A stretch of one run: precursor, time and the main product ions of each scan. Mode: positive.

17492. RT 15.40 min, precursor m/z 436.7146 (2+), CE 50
m, 5-25%: [372.222 404.191 855.002]
s, 25-60%: [129.102 228.399 244.167 329.157 501.204 629.260]
vs, above 60% of base peak: [228.429]

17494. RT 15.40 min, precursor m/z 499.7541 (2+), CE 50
m, 5-25%: [115.087 128.070 136.750 233.235]
s, 25-60%: [127.087]
vs, above 60% of base peak: [228.424]

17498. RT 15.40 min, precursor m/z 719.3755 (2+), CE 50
s, 25-60%: [161.166 217.610 228.424 422.298 1157.175 1188.765]
vs, above 60% of base peak: [634.325]

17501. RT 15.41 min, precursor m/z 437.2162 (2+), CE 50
m, 5-25%: [115.086 127.087 129.102 169.109 244.166 329.159 372.225 501.204 572.244]
vs, above 60% of base peak: [228.417]

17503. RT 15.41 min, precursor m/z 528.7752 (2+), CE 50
m, 5-25%: [129.102 144.360 187.109 414.716 841.411 870.447]
vs, above 60% of base peak: [228.411]

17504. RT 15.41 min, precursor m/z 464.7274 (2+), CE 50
s, 25-60%: [105.759 123.400 572.322 655.498]
vs, above 60% of base peak: [129.102 228.397 228.433 228.453 457.291]

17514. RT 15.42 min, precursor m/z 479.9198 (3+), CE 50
m, 5-25%: [215.116 263.259 1010.520 1149.602]
s, 25-60%: [228.439]
vs, above 60% of base peak: [228.406]

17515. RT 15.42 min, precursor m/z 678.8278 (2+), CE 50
m, 5-25%: [179.646 187.107 553.008 692.906]
vs, above 60% of base peak: [228.417]

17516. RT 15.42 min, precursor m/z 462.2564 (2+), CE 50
s, 25-60%: [127.087 155.082 228.406 228.436 595.333 652.350 680.353]
vs, above 60% of base peak: [129.103 169.109 455.236]

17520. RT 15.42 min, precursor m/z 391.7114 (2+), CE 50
m, 5-25%: [84.045 86.908 94.680 94.744 103.014 145.349 182.959]
s, 25-60%: [228.431]
vs, above 60% of base peak: [84.081 110.071]

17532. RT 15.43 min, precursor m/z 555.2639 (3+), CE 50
m, 5-25%: [187.108 219.196 228.362 246.625 288.406 725.342 725.857 739.340 739.863]
vs, above 60% of base peak: [228.417]

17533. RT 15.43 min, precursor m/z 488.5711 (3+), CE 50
w, below 5%: [171.078 442.240 1053.372]
vs, above 60% of base peak: [228.417]

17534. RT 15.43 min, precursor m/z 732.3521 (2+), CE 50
m, 5-25%: [171.076 496.573 639.815 683.355 950.466 952.177 1008.454]
s, 25-60%: [582.303 732.357]
vs, above 60% of base peak: [228.418]

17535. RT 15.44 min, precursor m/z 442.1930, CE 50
s, 25-60%: [99.050 224.103 268.094 314.100]
vs, above 60% of base peak: [70.065 84.081 110.071 156.077]

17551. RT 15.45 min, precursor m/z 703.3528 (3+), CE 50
m, 5-25%: [169.109 171.077 260.138 265.219 530.452 780.917]
s, 25-60%: [228.416]
vs, above 60% of base peak: [703.355]

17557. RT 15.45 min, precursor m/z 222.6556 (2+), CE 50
m, 5-25%: [86.096 88.399 89.700 175.120 228.403 228.428 401.465]
s, 25-60%: [60.056 166.114]
vs, above 60% of base peak: [70.065]

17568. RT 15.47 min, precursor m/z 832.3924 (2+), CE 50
m, 5-25%: [455.641 544.669 561.308 600.467 611.487 1092.110]
vs, above 60% of base peak: [228.418 832.394]

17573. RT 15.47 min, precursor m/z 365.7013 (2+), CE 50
s, 25-60%: [86.096 112.087 112.213 112.869 114.965 169.245 495.959]
vs, above 60% of base peak: [84.081 228.428]

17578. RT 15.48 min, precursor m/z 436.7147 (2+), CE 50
s, 25-60%: [129.103 130.087 228.435 236.495 244.168 267.108 329.157 501.209 629.267]
vs, above 60% of base peak: [228.404]

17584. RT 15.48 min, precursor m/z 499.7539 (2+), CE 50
s, 25-60%: [109.707 123.169]
vs, above 60% of base peak: [127.087 130.615 228.412 645.336]

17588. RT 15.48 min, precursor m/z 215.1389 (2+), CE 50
w, below 5%: [72.081 228.406]
m, 5-25%: [60.056]
vs, above 60% of base peak: [70.065]

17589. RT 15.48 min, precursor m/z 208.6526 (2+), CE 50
m, 5-25%: [68.015 112.086 129.102 132.623 181.096]
s, 25-60%: [84.045 84.081 86.097]
vs, above 60% of base peak: [70.065 228.417]

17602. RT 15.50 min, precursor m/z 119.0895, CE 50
m, 5-25%: [56.058 74.060 119.090]
vs, above 60% of base peak: [73.084]

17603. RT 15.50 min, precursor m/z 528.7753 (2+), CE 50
m, 5-25%: [129.102 176.129 218.603 235.180 550.301 729.507 1031.072]
s, 25-60%: [228.398]
vs, above 60% of base peak: [228.430]

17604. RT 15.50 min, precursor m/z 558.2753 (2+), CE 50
m, 5-25%: [127.737 129.066 726.817 768.627]
s, 25-60%: [129.103 730.389]
vs, above 60% of base peak: [228.417]

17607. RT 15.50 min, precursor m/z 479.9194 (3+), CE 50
m, 5-25%: [187.592 193.436 536.700 1042.968 1349.361]
vs, above 60% of base peak: [228.418]

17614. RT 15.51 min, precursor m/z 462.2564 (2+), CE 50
s, 25-60%: [147.113 462.256]
vs, above 60% of base peak: [127.087 169.108 197.103 228.425 455.236 595.331 652.354 680.351]

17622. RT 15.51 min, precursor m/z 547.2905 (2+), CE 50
m, 5-25%: [121.345 124.530 129.102 431.896 779.786]
s, 25-60%: [609.314]
vs, above 60% of base peak: [228.424]

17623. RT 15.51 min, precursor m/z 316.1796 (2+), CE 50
m, 5-25%: [110.817 111.501 121.034 133.812 314.470]
s, 25-60%: [70.065 129.102]
vs, above 60% of base peak: [72.081 84.081 228.410]

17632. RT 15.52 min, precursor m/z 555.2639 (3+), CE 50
s, 25-60%: [169.109 200.819 218.981 681.515]
vs, above 60% of base peak: [187.108 228.428 605.788 725.342 1135.566]

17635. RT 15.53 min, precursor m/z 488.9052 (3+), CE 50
m, 5-25%: [175.477 228.392 419.977 1318.248]
vs, above 60% of base peak: [228.423]

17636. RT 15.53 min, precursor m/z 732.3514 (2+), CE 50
m, 5-25%: [422.789 582.296]
s, 25-60%: [732.352]
vs, above 60% of base peak: [228.411]

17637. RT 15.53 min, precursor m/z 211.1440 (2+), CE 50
m, 5-25%: [76.936 84.045 84.081 86.097 111.055 126.055 211.144 228.414]
vs, above 60% of base peak: [70.065 98.060]

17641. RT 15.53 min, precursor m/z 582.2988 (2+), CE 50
m, 5-25%: [127.087 171.077 197.103 271.219 651.317 683.342]
s, 25-60%: [582.299]
vs, above 60% of base peak: [228.423]

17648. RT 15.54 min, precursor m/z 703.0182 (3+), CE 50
m, 5-25%: [152.083 171.076 350.537 876.432]
s, 25-60%: [780.905]
vs, above 60% of base peak: [228.407 703.019]

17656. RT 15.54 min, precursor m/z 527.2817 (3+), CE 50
m, 5-25%: [258.912 354.207 599.801 654.857 1045.115]
s, 25-60%: [228.397]
vs, above 60% of base peak: [228.430]

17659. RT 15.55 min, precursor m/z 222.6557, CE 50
m, 5-25%: [64.201]
s, 25-60%: [69.377 92.722 167.716 174.526]
vs, above 60% of base peak: [70.065]

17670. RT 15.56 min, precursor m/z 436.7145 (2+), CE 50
m, 5-25%: [105.570 127.898 135.460 233.343]
s, 25-60%: [772.932]
vs, above 60% of base peak: [228.418]

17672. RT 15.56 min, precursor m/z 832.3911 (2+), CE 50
m, 5-25%: [171.077 293.776 345.134]
vs, above 60% of base peak: [228.416 832.387]

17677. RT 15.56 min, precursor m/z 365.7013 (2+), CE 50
m, 5-25%: [214.206]
s, 25-60%: [94.686 104.455 129.102 168.337 200.878 382.379 497.658 637.433]
vs, above 60% of base peak: [228.425]

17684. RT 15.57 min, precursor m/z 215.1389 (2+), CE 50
w, below 5%: [72.081 215.140]
vs, above 60% of base peak: [70.065]

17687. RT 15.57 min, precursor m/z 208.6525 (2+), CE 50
m, 5-25%: [60.056 81.521 83.609 86.097 112.087 181.097]
s, 25-60%: [84.045]
vs, above 60% of base peak: [70.065 84.081 228.424]

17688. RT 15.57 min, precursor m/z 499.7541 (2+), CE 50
m, 5-25%: [122.629 741.348]
s, 25-60%: [115.086 127.086 236.238 458.118 645.329 697.898]
vs, above 60% of base peak: [228.402 228.434]

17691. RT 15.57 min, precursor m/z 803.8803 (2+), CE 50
s, 25-60%: [211.120 228.436 966.447]
vs, above 60% of base peak: [228.405 803.887]

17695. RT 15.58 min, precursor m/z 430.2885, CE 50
m, 5-25%: [112.087 370.257]
s, 25-60%: [84.081 430.290]
vs, above 60% of base peak: [70.065]

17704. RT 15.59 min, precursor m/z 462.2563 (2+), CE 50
s, 25-60%: [127.086 129.103 549.334 652.350]
vs, above 60% of base peak: [155.081 228.406 228.435 455.238 595.339 680.349]

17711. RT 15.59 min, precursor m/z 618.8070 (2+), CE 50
m, 5-25%: [228.439 266.626 309.718 618.805]
vs, above 60% of base peak: [228.409]

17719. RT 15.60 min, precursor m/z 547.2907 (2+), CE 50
m, 5-25%: [127.087 135.586 228.395 562.559 581.316 605.478 817.306]
s, 25-60%: [129.103 609.312]
vs, above 60% of base peak: [228.426]

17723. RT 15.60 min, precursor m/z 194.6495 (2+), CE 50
w, below 5%: [70.065]
m, 5-25%: [69.070 86.096 129.102 228.419]
vs, above 60% of base peak: [84.081]

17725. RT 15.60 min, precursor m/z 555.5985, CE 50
m, 5-25%: [60.262 69.215 74.723 86.060 88.822 95.479 130.526 228.395]
s, 25-60%: [70.065]
vs, above 60% of base peak: [228.426]

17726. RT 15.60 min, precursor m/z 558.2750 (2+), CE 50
m, 5-25%: [139.214 139.862 190.671 216.131 403.812 445.549]
s, 25-60%: [129.102 228.398]
vs, above 60% of base peak: [228.429]

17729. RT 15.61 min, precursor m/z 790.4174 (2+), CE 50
m, 5-25%: [199.464 562.309 648.365 1286.969]
s, 25-60%: [790.420]
vs, above 60% of base peak: [228.417]

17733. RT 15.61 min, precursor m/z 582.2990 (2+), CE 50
m, 5-25%: [127.087 143.082 155.082 171.077 651.321 683.344 950.464]
s, 25-60%: [197.103 228.428]
vs, above 60% of base peak: [582.300]

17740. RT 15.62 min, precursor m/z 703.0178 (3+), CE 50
m, 5-25%: [165.756 199.520 206.378 417.285]
s, 25-60%: [228.427 502.241 1592.803]
vs, above 60% of base peak: [703.024]

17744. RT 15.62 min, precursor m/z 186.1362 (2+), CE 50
w, below 5%: [129.103]
m, 5-25%: [69.070 86.096 228.427]
vs, above 60% of base peak: [84.081]

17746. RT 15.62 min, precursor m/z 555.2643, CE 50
m, 5-25%: [82.715 92.589 97.189 174.632 184.196]
s, 25-60%: [228.429]
vs, above 60% of base peak: [70.065]

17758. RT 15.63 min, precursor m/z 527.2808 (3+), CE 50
s, 25-60%: [180.484 188.290 203.955]
vs, above 60% of base peak: [228.429 654.843]

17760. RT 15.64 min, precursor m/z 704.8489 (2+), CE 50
m, 5-25%: [147.224 173.138 187.109 260.089 340.204 1123.162]
s, 25-60%: [228.435]
vs, above 60% of base peak: [228.403 704.842]

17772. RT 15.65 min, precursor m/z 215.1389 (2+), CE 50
m, 5-25%: [215.139]
vs, above 60% of base peak: [70.065]

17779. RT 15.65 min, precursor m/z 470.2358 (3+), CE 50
m, 5-25%: [238.362 281.276 450.708]
s, 25-60%: [597.798 611.803]
vs, above 60% of base peak: [228.418]

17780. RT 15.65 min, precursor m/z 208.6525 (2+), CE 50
m, 5-25%: [55.320 80.579 132.838 210.755]
s, 25-60%: [84.044 84.081 181.097 228.435]
vs, above 60% of base peak: [70.065 228.405]

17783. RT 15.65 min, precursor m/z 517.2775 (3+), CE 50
m, 5-25%: [161.061 223.311 684.449 1375.742]
s, 25-60%: [228.455 773.146 1001.929]
vs, above 60% of base peak: [228.407]

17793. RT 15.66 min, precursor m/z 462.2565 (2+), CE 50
s, 25-60%: [110.957 117.843 120.918 228.400]
vs, above 60% of base peak: [228.430]

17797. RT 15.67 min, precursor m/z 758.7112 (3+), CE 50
m, 5-25%: [396.182 541.047 1346.214]
vs, above 60% of base peak: [228.417]

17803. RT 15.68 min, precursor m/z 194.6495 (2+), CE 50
m, 5-25%: [69.070 86.096 129.102]
vs, above 60% of base peak: [84.081]

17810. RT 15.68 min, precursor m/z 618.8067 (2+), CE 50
m, 5-25%: [130.051 136.369 143.081 171.077 197.104 244.130 328.480]
s, 25-60%: [228.438 618.806]
vs, above 60% of base peak: [228.406]

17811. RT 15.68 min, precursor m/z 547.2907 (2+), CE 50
s, 25-60%: [152.163 158.510 302.413 317.926 616.522 905.141]
vs, above 60% of base peak: [129.102 228.403 228.433 609.309]

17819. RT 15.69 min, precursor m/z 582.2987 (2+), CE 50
m, 5-25%: [127.087 143.082 175.119 214.129 390.702 683.348]
s, 25-60%: [171.076 197.104 950.464]
vs, above 60% of base peak: [582.300]

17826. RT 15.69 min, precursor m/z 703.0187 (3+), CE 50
m, 5-25%: [165.085 237.103 239.955 345.736 703.020 882.932]
vs, above 60% of base peak: [228.402 228.436]

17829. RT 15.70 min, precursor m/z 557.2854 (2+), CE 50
m, 5-25%: [129.102 145.345 162.708 210.220 963.624 989.836]
vs, above 60% of base peak: [228.410]

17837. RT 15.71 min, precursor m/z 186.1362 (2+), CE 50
w, below 5%: [56.049 129.102]
m, 5-25%: [69.070 86.096]
vs, above 60% of base peak: [84.081]

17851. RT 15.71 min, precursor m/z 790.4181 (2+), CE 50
s, 25-60%: [562.308 679.724 790.415 1149.663]
vs, above 60% of base peak: [228.406 228.434]

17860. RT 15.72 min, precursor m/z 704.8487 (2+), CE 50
m, 5-25%: [168.515 184.839 187.107 367.197 669.333 1035.518]
s, 25-60%: [228.410]
vs, above 60% of base peak: [704.851]

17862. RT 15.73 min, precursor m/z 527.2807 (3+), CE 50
s, 25-60%: [405.231 654.848]
vs, above 60% of base peak: [228.406]

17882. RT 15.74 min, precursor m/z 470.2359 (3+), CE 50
m, 5-25%: [1085.170]
s, 25-60%: [597.803 611.798]
vs, above 60% of base peak: [228.411]

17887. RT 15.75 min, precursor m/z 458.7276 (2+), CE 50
s, 25-60%: [96.044 141.067 187.071 334.769 461.857]
vs, above 60% of base peak: [129.103 186.125 228.392 228.402 228.441]

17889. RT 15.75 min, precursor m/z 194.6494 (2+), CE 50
m, 5-25%: [69.070 86.096 129.102]
vs, above 60% of base peak: [84.081]

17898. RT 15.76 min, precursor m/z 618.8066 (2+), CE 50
s, 25-60%: [130.722 174.229 228.404 244.129 656.835 790.671 861.403]
vs, above 60% of base peak: [618.810]

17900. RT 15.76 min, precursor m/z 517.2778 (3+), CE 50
m, 5-25%: [283.437]
s, 25-60%: [228.400]
vs, above 60% of base peak: [228.433]

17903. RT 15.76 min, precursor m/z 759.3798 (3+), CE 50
m, 5-25%: [202.695 269.203 672.847]
s, 25-60%: [494.585 1542.734]
vs, above 60% of base peak: [228.418]

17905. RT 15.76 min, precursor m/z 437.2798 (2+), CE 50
m, 5-25%: [95.146 95.628 113.781 124.475 151.210]
s, 25-60%: [129.102 228.468 241.607]
vs, above 60% of base peak: [228.410]

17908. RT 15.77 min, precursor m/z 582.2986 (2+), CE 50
m, 5-25%: [127.087 175.119 683.347]
s, 25-60%: [143.082 171.076 197.104 228.418 390.704 950.457]
vs, above 60% of base peak: [582.300]

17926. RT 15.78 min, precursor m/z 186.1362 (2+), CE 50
m, 5-25%: [69.070 86.096 129.102 228.418]
vs, above 60% of base peak: [84.081]

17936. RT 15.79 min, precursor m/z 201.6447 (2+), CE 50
m, 5-25%: [69.585 72.081 85.084 86.096 112.087 130.086 228.185]
s, 25-60%: [70.065]
vs, above 60% of base peak: [84.081 228.418]

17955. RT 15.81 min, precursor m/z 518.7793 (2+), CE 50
w, below 5%: [108.583 109.038 124.711 127.087 181.337 187.934 202.775]
m, 5-25%: [129.103 552.293]
vs, above 60% of base peak: [228.417]

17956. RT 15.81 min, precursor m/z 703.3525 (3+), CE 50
m, 5-25%: [180.316 188.974 226.211 228.047 228.361 228.481 778.550 1887.856]
vs, above 60% of base peak: [228.417]

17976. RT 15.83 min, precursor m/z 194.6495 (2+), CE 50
m, 5-25%: [69.070 70.065 86.097 228.399 228.431]
vs, above 60% of base peak: [84.081]

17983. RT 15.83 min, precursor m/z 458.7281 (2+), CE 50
m, 5-25%: [102.055 131.934 187.993 189.249 567.859 730.386]
s, 25-60%: [129.103]
vs, above 60% of base peak: [228.417]

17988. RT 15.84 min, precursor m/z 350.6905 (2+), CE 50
m, 5-25%: [84.081 103.248 112.086 136.367 329.158 368.504 466.875]
vs, above 60% of base peak: [228.399 228.432]

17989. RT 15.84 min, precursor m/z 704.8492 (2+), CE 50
m, 5-25%: [171.725 398.070]
s, 25-60%: [228.436]
vs, above 60% of base peak: [228.405 704.853]

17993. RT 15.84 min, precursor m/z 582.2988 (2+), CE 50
m, 5-25%: [177.932 226.121 268.130 275.166 950.467]
s, 25-60%: [143.082 197.104]
vs, above 60% of base peak: [228.412 582.300]

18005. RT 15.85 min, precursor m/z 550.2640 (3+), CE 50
m, 5-25%: [223.243 291.369 1283.911]
vs, above 60% of base peak: [228.401 228.434]

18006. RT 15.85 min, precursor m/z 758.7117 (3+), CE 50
w, below 5%: [166.782 198.102 228.446 248.418]
vs, above 60% of base peak: [228.417]

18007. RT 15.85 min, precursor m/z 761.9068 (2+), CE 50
m, 5-25%: [198.120 228.141 228.354 228.476 228.490 345.814 388.639 549.338]
s, 25-60%: [761.915]
vs, above 60% of base peak: [228.418]

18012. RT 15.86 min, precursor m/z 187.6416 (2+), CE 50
w, below 5%: [67.054 228.420]
m, 5-25%: [56.049 72.081 129.102 130.086 147.113]
vs, above 60% of base peak: [84.081]

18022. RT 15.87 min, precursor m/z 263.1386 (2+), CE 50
m, 5-25%: [102.055 110.071 130.050 231.125 249.135]
s, 25-60%: [84.044 84.081 86.096 228.418]
vs, above 60% of base peak: [70.065]

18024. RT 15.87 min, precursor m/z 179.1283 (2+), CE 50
m, 5-25%: [72.081 129.102 130.086 147.113]
vs, above 60% of base peak: [84.081]

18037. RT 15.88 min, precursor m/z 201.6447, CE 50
s, 25-60%: [49.056 50.849 191.015]
vs, above 60% of base peak: [84.081]

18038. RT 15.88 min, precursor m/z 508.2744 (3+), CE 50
m, 5-25%: [179.502 382.292 601.031 1193.337]
vs, above 60% of base peak: [228.417]

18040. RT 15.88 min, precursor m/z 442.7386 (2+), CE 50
m, 5-25%: [129.022 255.519 499.715]
s, 25-60%: [110.071 129.103 156.076 228.435]
vs, above 60% of base peak: [228.403]

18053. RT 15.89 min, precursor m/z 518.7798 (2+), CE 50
m, 5-25%: [183.479 261.535 375.963 918.901]
s, 25-60%: [129.102 552.299]
vs, above 60% of base peak: [228.417]

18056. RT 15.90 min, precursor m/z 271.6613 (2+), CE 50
w, below 5%: [89.373]
m, 5-25%: [84.080 112.087 183.857 228.409 251.910 271.663 312.173 350.894]
vs, above 60% of base peak: [70.065]

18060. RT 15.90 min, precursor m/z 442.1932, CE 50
s, 25-60%: [58.065 95.061 110.096 127.123 228.245]
vs, above 60% of base peak: [70.065 84.081 110.071 156.077]

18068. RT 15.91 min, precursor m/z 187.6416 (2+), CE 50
m, 5-25%: [62.183 85.084 132.101 277.812 330.103]
s, 25-60%: [84.081 120.081 228.416]
vs, above 60% of base peak: [72.081 86.096]

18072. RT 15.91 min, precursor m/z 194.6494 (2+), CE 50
m, 5-25%: [52.940 69.970 355.932]
s, 25-60%: [70.065]
vs, above 60% of base peak: [84.081 228.422]

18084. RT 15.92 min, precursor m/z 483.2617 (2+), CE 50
s, 25-60%: [122.589 129.102 176.810 226.570 237.649 434.128 720.389]
vs, above 60% of base peak: [228.400 228.430 481.254]

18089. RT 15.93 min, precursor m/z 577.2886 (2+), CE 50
m, 5-25%: [123.527 157.513 306.417 577.290 674.250 1037.545]
s, 25-60%: [228.396]
vs, above 60% of base peak: [228.427]

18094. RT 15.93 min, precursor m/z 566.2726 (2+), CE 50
s, 25-60%: [228.405 228.431 288.978 311.323 312.733 838.145]
vs, above 60% of base peak: [129.102]

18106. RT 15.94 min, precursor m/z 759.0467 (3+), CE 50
m, 5-25%: [280.075 441.182 441.447 933.776 1246.539 1246.936 1459.454]
s, 25-60%: [228.396]
vs, above 60% of base peak: [228.427]

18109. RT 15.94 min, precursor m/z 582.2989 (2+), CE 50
s, 25-60%: [364.509 582.298 736.009]
vs, above 60% of base peak: [228.412]

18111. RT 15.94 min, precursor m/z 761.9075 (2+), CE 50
m, 5-25%: [198.695 310.062 857.458]
s, 25-60%: [439.716 761.907]
vs, above 60% of base peak: [228.417]

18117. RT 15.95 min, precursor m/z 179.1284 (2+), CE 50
w, below 5%: [56.049]
m, 5-25%: [72.081 129.102 130.086 147.113]
vs, above 60% of base peak: [84.081]

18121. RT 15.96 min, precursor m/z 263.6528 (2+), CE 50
m, 5-25%: [88.039 102.055 130.050 249.136]
s, 25-60%: [84.044 84.081 86.096 110.071 228.417]
vs, above 60% of base peak: [70.065]

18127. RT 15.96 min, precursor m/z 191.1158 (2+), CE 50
m, 5-25%: [52.727 61.928 71.410 155.877 198.620]
s, 25-60%: [84.081 110.071 156.077 228.425]
vs, above 60% of base peak: [70.065]

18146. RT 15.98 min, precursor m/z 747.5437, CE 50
s, 25-60%: [177.962]
vs, above 60% of base peak: [84.081 126.837 129.103]

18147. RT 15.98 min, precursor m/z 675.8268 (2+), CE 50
m, 5-25%: [188.555 636.366]
s, 25-60%: [228.344 228.452 677.610]
vs, above 60% of base peak: [228.388 228.405]

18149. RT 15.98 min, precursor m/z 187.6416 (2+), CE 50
w, below 5%: [56.049]
m, 5-25%: [72.081 129.102 130.086 147.113]
vs, above 60% of base peak: [84.081]

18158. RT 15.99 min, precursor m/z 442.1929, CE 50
s, 25-60%: [110.998 431.098]
vs, above 60% of base peak: [70.065 84.081 110.071 156.076]

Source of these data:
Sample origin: Escherichia coli
MS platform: Thermo Orbitrap Exploris 240
Strain: clinical isolate
Material: culture supernatant
Treatment: untreated growth control
Time: 0 h
Study: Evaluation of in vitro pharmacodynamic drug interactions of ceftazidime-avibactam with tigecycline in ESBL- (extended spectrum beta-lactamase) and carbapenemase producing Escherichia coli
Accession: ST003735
